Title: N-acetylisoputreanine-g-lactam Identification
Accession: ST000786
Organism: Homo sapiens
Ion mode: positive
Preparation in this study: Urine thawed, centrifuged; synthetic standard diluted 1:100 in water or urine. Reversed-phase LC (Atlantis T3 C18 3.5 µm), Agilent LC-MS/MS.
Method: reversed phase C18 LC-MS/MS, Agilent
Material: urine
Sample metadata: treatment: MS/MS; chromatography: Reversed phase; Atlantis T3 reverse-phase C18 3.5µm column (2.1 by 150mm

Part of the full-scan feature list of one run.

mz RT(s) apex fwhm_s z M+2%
107.027 825 1.6e3 11 - -
110.057 825 1.6e3 3 - -
110.030 825 1.6e3 3 - -
131.075 825 1.5e3 22 - -
101.061 827 3.0e3 104 - -
129.103 827 1.7e3 22 - -
181.077 828 1.4e3 3 - -
127.081 828 1.4e3 14 - -
160.097 828 1.3e3 9 - -
100.933 829 1.9e3 32 - -
139.053 829 1.8e3 5 - -
183.087 829 1.5e3 11 - -
138.060 829 1.3e3 11 - -
158.975 830 2.0e3 13 - -
130.091 830 2.0e3 9 - -
219.210 830 1.6e3 44 - -
133.102 831 1.6e3 8 - -
98.061 831 1.5e3 63 - -
153.074 833 1.5e3 7 - -
107.024 833 2.0e3 24 - -
181.073 833 1.5e3 8 - -
166.057 834 1.6e3 5 - -
87.095 834 1.3e3 5 - -
159.069 835 2.2e3 19 - -
153.070 835 1.8e3 6 - -
61.236 835 1.4e3 3 - -
130.088 837 2.2e3 12 - -
99.091 837 1.9e3 121 - -
168.067 837 1.5e3 5 - -
144.101 837 2.6e3 36 - -
145.047 837 2.4e3 11 - -
110.058 837 1.5e3 4 - -
112.112 838 1.4e3 33 - -
201.161 839 1.9e3 7 - -
110.030 839 1.8e3 10 - -
138.064 839 1.4e3 17 - -
168.071 839 1.3e3 5 - -
163.044 841 1.9e3 7 - -
143.059 841 2.3e3 18 - -
145.085 841 1.5e3 11 - -
207.115 841 1.3e3 5 - -
158.977 843 1.7e3 15 - -
133.104 844 1.7e3 23 - -
113.059 844 1.5e3 10 - -
123.064 845 2.5e3 56 - -
61.226 845 1.6e3 7 - -
201.158 845 2.1e3 31 - -
159.067 845 2.1e3 8 - -
183.086 845 1.6e3 11 - -
189.051 846 1.9e3 11 - -
117.066 847 2.4e3 4 - -
146.083 847 2.0e3 28 - -
160.098 847 1.4e3 17 - -
127.040 847 2.4e3 5 - -
130.092 847 2.3e3 11 - -
97.043 847 1.7e3 18 - -
168.071 849 1.3e3 17 - -
84.037 850 1.3e3 23 - -
146.079 851 2.1e3 12 - -
163.047 851 2.0e3 19 - -
143.061 851 2.0e3 7 - -
99.046 852 1.4e3 21 - -
130.083 853 2.0e3 3 - -
138.061 853 1.9e3 21 - -
111.055 853 1.5e3 38 - -
143.057 854 2.6e3 5 - -
158.974 854 1.6e3 10 - -
127.044 855 2.3e3 7 - -
102.055 855 2.2e3 43 - -
107.023 855 1.7e3 6 - -
166.052 855 1.4e3 5 - -
105.038 857 2.1e3 14 - -
102.106 857 2.7e3 11 - -
201.159 857 2.1e3 23 - -
207.116 857 1.4e3 6 - -
136.053 858 3.0e3 7 - -
146.086 858 2.1e3 8 - -
131.075 858 1.7e3 12 - -
127.042 859 2.8e3 55 - -
139.055 860 2.0e3 5 - -
129.105 860 1.8e3 15 - -
183.151 860 1.6e3 7 - -
131.983 860 1.4e3 22 - -
131.072 861 1.4e3 12 - -
130.093 861 2.3e3 9 - -
133.105 861 1.6e3 7 - -
183.086 861 1.3e3 6 - -
181.074 862 1.6e3 7 - -
143.057 863 2.4e3 4 - -
160.100 863 1.4e3 4 - -
112.112 863 1.4e3 22 - -
116.110 865 2.5e3 23 - -
158.978 865 1.5e3 23 - -
159.070 865 2.3e3 5 - -
166.058 865 1.5e3 7 - -
129.100 866 1.8e3 3 - -
183.090 866 1.4e3 4 - -
152.092 867 1.8e3 6 - -
138.058 867 1.7e3 5 - -
134.099 867 2.9e3 64 - -
129.103 870 2.0e3 7 - -
118.015 870 1.4e3 29 - -
120.948 870 1.4e3 6 - -
183.083 870 1.4e3 6 - -
117.068 871 2.4e3 27 - -
144.099 871 2.3e3 6 - -
102.056 871 1.9e3 9 - -
105.041 871 2.2e3 12 - -
73.065 871 1.8e3 93 - -
100.933 872 1.8e3 23 - -
61.281 872 1.3e3 9 - -
137.078 873 1.4e3 10 - -
168.068 873 1.8e3 63 - -
138.063 873 1.5e3 7 - -
119.084 873 1.3e3 11 - -
61.232 874 1.5e3 3 - -
130.091 875 2.0e3 7 - -
96.049 875 1.3e3 5 - -
107.027 875 1.8e3 20 - -
133.104 875 1.7e3 7 - -
111.060 876 1.3e3 12 - -
181.071 876 1.7e3 15 - -
97.040 877 1.7e3 9 - -
131.074 878 1.5e3 12 - -
166.059 878 1.5e3 5 - -
146.978 878 1.3e3 11 - -
153.075 879 1.7e3 8 - -
195.121 879 1.4e3 11 - -
129.057 880 2.5e3 25 - -
123.063 880 2.3e3 14 - -
130.087 880 2.2e3 5 - -
158.972 880 1.6e3 8 - -
181.074 880 1.3e3 3 - -
105.038 882 2.3e3 15 - -
144.098 882 2.1e3 10 - -
102.054 883 2.0e3 21 - -
100.377 883 1.5e3 5 - -
160.096 884 1.3e3 3 - -
131.983 884 1.3e3 9 - -
116.108 885 2.4e3 12 - -
101.202 885 1.5e3 143 - -
131.071 885 1.5e3 9 - -
136.053 886 2.7e3 3 - -
143.060 886 2.5e3 21 - -
201.160 886 2.0e3 20 - -
134.100 886 2.8e3 21 - -
145.047 887 2.5e3 11 - -
145.085 887 1.8e3 22 - -
153.069 887 1.8e3 7 - -
219.208 887 1.6e3 66 - -
133.105 887 1.5e3 9 - -
159.064 888 2.3e3 7 - -
159.066 889 2.5e3 21 - -
113.062 889 1.8e3 27 - -
113.059 890 1.6e3 13 - -
183.086 891 1.5e3 28 - -
163.044 892 2.4e3 70 - -
111.056 892 1.9e3 25 - -
181.074 892 1.7e3 11 - -
116.106 893 2.4e3 7 - -
99.090 894 2.1e3 46 - -
61.225 894 1.6e3 14 - -
139.051 894 2.4e3 60 - -
143.060 895 2.4e3 13 - -
145.051 896 2.6e3 5 - -
159.069 896 2.1e3 4 - -
133.107 897 1.4e3 7 - -
146.083 898 2.1e3 25 - -
102.055 899 2.2e3 18 - -
137.076 899 1.3e3 12 - -
110.059 900 1.5e3 6 - -
207.116 900 1.5e3 8 - -
110.031 900 1.9e3 13 - -
158.973 900 1.9e3 24 - -
116.107 901 2.7e3 7 - -
107.025 901 2.0e3 9 - -
222.999 901 1.4e3 37 - -
96.045 901 1.3e3 19 - -
131.074 902 1.7e3 19 - -
153.070 902 1.9e3 16 - -
151.101 902 1.6e3 13 - -
117.957 903 2.5e3 6 - -
181.073 903 1.9e3 11 - -
138.062 903 1.4e3 14 - -
84.035 903 1.4e3 30 - -
202.051 904 1.4e3 26 - -
144.101 904 2.5e3 19 - -
152.094 904 1.8e3 4 - -
129.103 904 1.7e3 16 - -
130.090 905 2.7e3 13 - -
183.085 906 1.4e3 11 - -
159.067 907 2.3e3 16 - -
133.104 907 1.6e3 13 - -
215.995 908 1.4e3 11 - -
143.058 909 2.5e3 10 - -
158.977 910 1.3e3 11 - -
131.070 910 1.3e3 11 - -
102.109 911 2.8e3 7 - -
97.043 911 1.5e3 9 - -
160.095 911 1.4e3 5 - -
117.066 912 2.4e3 12 - -
61.231 912 1.8e3 6 - -
151.097 912 1.5e3 5 - -
202.049 912 1.4e3 6 - -
129.061 914 2.0e3 7 - -
129.099 914 1.6e3 9 - -
119.081 914 1.3e3 5 - -
219.998 914 1.4e3 11 - -
102.055 915 2.0e3 29 - -
217.189 915 1.3e3 9 - -
201.158 916 2.3e3 39 - -
123.063 916 2.6e3 33 - -
127.041 916 2.1e3 3 - -
127.076 916 1.5e3 10 - -
159.067 917 2.4e3 9 - -
131.075 917 1.6e3 14 - -
118.014 917 1.6e3 12 - -
153.068 917 1.5e3 5 - -
154.063 918 1.3e3 4 - -
113.063 918 1.5e3 7 - -
183.082 919 1.6e3 8 - -
219.993 920 1.4e3 11 - -
183.148 920 1.8e3 63 - -
145.084 922 1.7e3 5 - -
153.073 922 1.7e3 9 - -
138.063 922 1.6e3 12 - -
97.042 922 1.5e3 7 - -
145.046 922 2.8e3 5 - -
152.101 922 2.7e3 11 - -
89.062 922 2.2e3 34 - -
160.095 922 1.4e3 9 - -
207.115 922 1.3e3 6 - -
107.024 923 1.6e3 83 - -
105.040 925 2.3e3 46 - -
100.934 925 1.8e3 41 - -
134.099 927 2.8e3 52 - -
130.089 927 2.4e3 21 - -
131.982 927 1.3e3 29 - -
138.060 928 1.6e3 13 - -
84.034 928 1.3e3 7 - -
181.073 928 1.9e3 7 - -
183.086 928 1.5e3 5 - -
145.047 929 2.8e3 5 - -
159.065 929 2.5e3 10 - -
144.098 929 2.3e3 9 - -
153.068 930 2.1e3 9 - -
207.112 930 1.7e3 9 - -
195.125 930 1.4e3 4 - -
110.058 930 1.3e3 9 - -
133.105 931 1.7e3 17 - -
110.045 931 1.5e3 5 - -
158.976 931 1.5e3 22 - -
98.061 932 1.6e3 87 - -
61.231 932 1.6e3 9 - -
116.109 933 2.8e3 57 - -
129.057 933 2.3e3 16 - -
183.081 933 1.6e3 9 - -
131.076 933 1.3e3 6 - -
118.019 934 1.3e3 7 - -
100.935 934 1.6e3 19 - -
144.099 935 2.7e3 3 - -
153.074 935 1.6e3 11 - -
111.055 935 1.5e3 6 - -
152.096 936 2.0e3 7 - -
97.044 936 1.5e3 11 - -
112.112 936 1.4e3 62 - -
189.053 936 2.1e3 93 - -
168.068 936 1.5e3 6 - -
159.065 937 3.0e3 13 - -
143.056 938 2.8e3 7 - -
145.045 938 2.5e3 8 - -
201.159 938 2.0e3 17 - -
73.065 938 1.7e3 46 - -
138.062 938 1.7e3 47 - -
131.073 938 1.5e3 19 - -
227.128 939 1.5e3 9 - -
130.093 940 2.2e3 7 - -
111.056 940 1.5e3 3 - -
181.070 941 1.6e3 3 - -
176.996 941 1.5e3 7 - -
168.070 941 1.4e3 7 - -
146.081 942 2.1e3 11 - -
117.068 943 2.8e3 62 - -
129.058 943 2.4e3 4 - -
139.052 944 2.5e3 21 - -
183.148 944 1.7e3 43 - -
160.144 944 1.5e3 5 - -
159.068 944 2.3e3 17 - -
183.083 944 1.7e3 4 - -
207.112 944 1.6e3 31 - -
160.097 944 1.5e3 6 - -
137.076 944 1.4e3 29 - -
127.041 945 2.4e3 30 - -
102.057 946 1.7e3 8 - -
152.098 946 2.3e3 6 - -
102.054 946 2.0e3 11 - -
113.061 947 2.2e3 30 - -
201.157 947 2.0e3 4 - -
144.098 948 2.4e3 13 - -
202.050 948 1.4e3 27 - -
160.142 948 1.4e3 12 - -
153.072 950 1.7e3 5 - -
111.055 950 1.4e3 27 - -
163.047 950 1.9e3 10 - -
151.101 951 1.9e3 14 - -
181.076 952 1.9e3 9 - -
146.976 952 1.5e3 18 - -
146.083 952 2.2e3 21 - -
181.071 952 1.8e3 13 - -
201.160 953 2.1e3 17 - -
117.957 953 2.0e3 13 - -
97.039 953 1.3e3 4 - -
212.968 954 2.3e3 97 - -
127.045 954 2.1e3 12 - -
133.106 954 1.6e3 9 - -
130.089 955 2.4e3 10 - -
168.067 955 1.8e3 15 - -
100.419 955 1.4e3 5 - -
151.097 956 2.0e3 7 - -
129.102 956 1.9e3 12 - -
100.398 957 1.5e3 5 - -
112.112 957 1.4e3 60 - -
105.037 958 2.3e3 6 - -
183.082 958 1.8e3 17 - -
84.033 960 1.3e3 10 - -
98.989 960 1.3e3 11 - -
131.981 961 1.4e3 13 - -
222.998 961 1.3e3 6 - -
102.056 962 2.2e3 20 - -
61.227 962 1.6e3 5 - -
116.973 962 1.3e3 9 - -
219.996 962 1.4e3 25 - -
152.097 963 2.1e3 7 - -
160.156 963 1.3e3 7 - -
145.084 964 1.6e3 9 - -
176.994 964 1.4e3 12 - -
159.066 965 2.8e3 25 - -
145.045 965 2.5e3 12 - -
89.063 965 2.1e3 37 - -
127.043 966 1.8e3 6 - -
61.232 966 1.6e3 5 - -
134.097 967 2.6e3 10 - -
159.069 967 2.3e3 5 - -
211.114 967 1.5e3 5 - -
139.052 968 2.6e3 33 - -
163.044 969 2.5e3 57 - -
129.057 969 2.3e3 18 - -
138.058 969 1.7e3 10 - -
113.063 969 1.6e3 8 - -
129.101 969 1.6e3 15 - -
158.974 969 1.4e3 5 - -
105.036 970 2.7e3 4 - -
123.060 970 2.3e3 5 - -
153.070 970 1.9e3 21 - -
73.065 970 1.7e3 29 - -
117.959 971 2.6e3 80 - -
110.041 971 1.6e3 5 - -
202.051 971 1.8e3 17 - -
136.057 972 2.8e3 5 - -
212.971 972 1.9e3 9 - -
145.085 973 1.7e3 3 - -
189.051 974 1.8e3 14 - -
176.993 974 1.4e3 19 - -
158.977 975 1.7e3 3 - -
105.039 975 2.0e3 7 - -
89.061 975 1.8e3 4 - -
131.982 975 1.4e3 17 - -
117.068 976 2.9e3 45 - -
118.016 977 1.7e3 74 - -
160.143 977 1.4e3 15 - -
90.058 977 1.3e3 7 - -
168.068 977 1.7e3 13 - -
84.033 977 1.6e3 18 - -
202.054 977 1.4e3 11 - -
151.099 978 2.4e3 54 - -
97.046 978 1.4e3 15 - -
144.101 979 2.5e3 33 - -
146.080 979 2.2e3 21 - -
127.043 979 2.1e3 11 - -
173.083 979 1.9e3 37 - -
158.980 979 1.6e3 3 - -
195.119 979 1.3e3 7 - -
181.073 980 2.1e3 20 - -
133.104 980 1.8e3 17 - -
158.976 981 1.5e3 15 - -
98.063 981 1.4e3 5 - -
183.082 982 1.8e3 14 - -
168.071 982 1.5e3 9 - -
130.091 983 2.2e3 13 - -
61.227 983 1.7e3 21 - -
173.086 983 1.7e3 7 - -
143.057 985 3.0e3 31 - -
127.041 985 2.2e3 28 - -
110.031 985 2.0e3 5 - -
113.060 985 1.7e3 23 - -
131.073 985 1.6e3 3 - -
207.118 985 1.3e3 5 - -
117.960 986 2.3e3 11 - -
181.075 986 1.8e3 5 - -
195.124 986 1.3e3 3 - -
